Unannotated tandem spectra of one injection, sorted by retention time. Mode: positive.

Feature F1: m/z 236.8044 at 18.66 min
235.142 (46), 218.060 (131), 217.108 (999), 207.152 (64), 206.989 (75), 199.107 (225), 194.979 (158), 193.100 (74), 191.001 (90), 190.023 (52), 189.110 (100), 175.118 (110), 163.148 (71), 161.086 (174), 133.097 (81), 123.042 (62), 119.140 (60), 118.020 (806)

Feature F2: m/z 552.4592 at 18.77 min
523.557 (141), 521.269 (145), 519.054 (107), 497.066 (108), 496.041 (90), 495.251 (163), 494.721 (84), 494.455 (212), 492.923 (209), 492.153 (112), 491.473 (148), 491.045 (124), 490.774 (99), 489.147 (118), 475.060 (93), 362.858 (126), 361.894 (999), 359.863 (84)

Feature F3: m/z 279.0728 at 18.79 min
276.899 (349), 264.182 (278), 259.316 (274), 259.038 (999), 233.107 (345), 219.105 (254), 218.271 (245), 217.212 (684), 207.993 (464), 206.946 (375), 205.109 (315), 193.147 (245), 186.977 (265), 173.111 (562), 167.142 (314), 161.127 (257), 149.095 (526), 145.116 (442)

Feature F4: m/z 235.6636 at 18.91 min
233.951 (72), 220.145 (85), 217.124 (999), 215.967 (87), 203.938 (70), 199.131 (210), 189.914 (127), 189.150 (426), 176.121 (185), 175.102 (291), 174.025 (89), 171.151 (77), 161.106 (160), 149.169 (127), 147.078 (285), 133.147 (77), 119.018 (80), 111.067 (123)

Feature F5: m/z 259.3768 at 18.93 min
254.117 (169), 242.137 (105), 241.839 (371), 241.131 (388), 239.810 (121), 237.956 (223), 235.788 (999), 229.175 (137), 216.966 (195), 215.084 (128), 213.928 (96), 213.106 (197), 175.172 (126), 174.178 (107), 173.942 (876), 163.049 (180), 149.144 (94), 145.161 (178)

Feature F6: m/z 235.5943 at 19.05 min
219.959 (109), 217.048 (999), 216.072 (139), 207.023 (71), 206.022 (88), 199.177 (149), 192.936 (149), 189.109 (85), 185.178 (78), 175.056 (380), 174.058 (294), 173.084 (65), 163.089 (194), 161.088 (338), 157.068 (169), 150.991 (123), 149.118 (160), 123.114 (113)

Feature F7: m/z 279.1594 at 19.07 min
275.928 (180), 261.004 (264), 260.162 (174), 259.848 (232), 259.158 (561), 244.074 (407), 235.197 (175), 217.168 (656), 215.116 (294), 208.140 (255), 204.980 (294), 203.053 (147), 187.116 (173), 180.034 (999), 171.070 (392), 137.041 (314), 130.959 (286), 107.020 (153)

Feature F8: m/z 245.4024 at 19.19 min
227.077 (640), 217.103 (423), 203.876 (219), 203.156 (477), 201.033 (111), 199.081 (999), 189.036 (356), 187.117 (147), 185.094 (515), 173.025 (450), 171.153 (448), 170.020 (243), 160.992 (106), 155.159 (132), 147.110 (108), 143.173 (126), 132.990 (105), 131.098 (314)

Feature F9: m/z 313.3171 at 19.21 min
290.831 (308), 287.713 (164), 277.146 (192), 258.271 (225), 257.139 (999), 254.022 (178), 239.079 (380), 237.112 (162), 185.119 (275), 184.052 (166), 166.147 (271), 163.992 (571), 148.866 (140), 147.991 (204), 135.178 (196), 123.159 (485), 109.087 (163), 103.053 (162)

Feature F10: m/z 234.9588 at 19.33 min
217.089 (660), 215.123 (591), 207.053 (93), 204.990 (117), 199.170 (146), 191.056 (241), 189.164 (282), 185.084 (97), 179.115 (138), 175.047 (999), 173.103 (324), 169.178 (99), 165.113 (258), 163.057 (134), 147.115 (96), 137.084 (95), 123.084 (133), 118.987 (97)

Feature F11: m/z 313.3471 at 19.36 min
311.069 (249), 293.772 (183), 271.241 (186), 257.275 (669), 253.022 (522), 238.178 (535), 237.089 (410), 222.084 (186), 219.234 (361), 203.928 (172), 186.210 (266), 171.115 (235), 166.990 (197), 155.052 (159), 138.147 (235), 125.039 (560), 123.123 (999), 109.097 (443)

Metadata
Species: Fungi
Acquired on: amaZon X
Preparation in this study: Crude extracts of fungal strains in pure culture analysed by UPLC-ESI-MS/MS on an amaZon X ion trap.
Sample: setting: root endosphere isolate; method: UPLC-ESI-MS/MS, amaZon X; material: crude extract of pure fungal culture
Dataset: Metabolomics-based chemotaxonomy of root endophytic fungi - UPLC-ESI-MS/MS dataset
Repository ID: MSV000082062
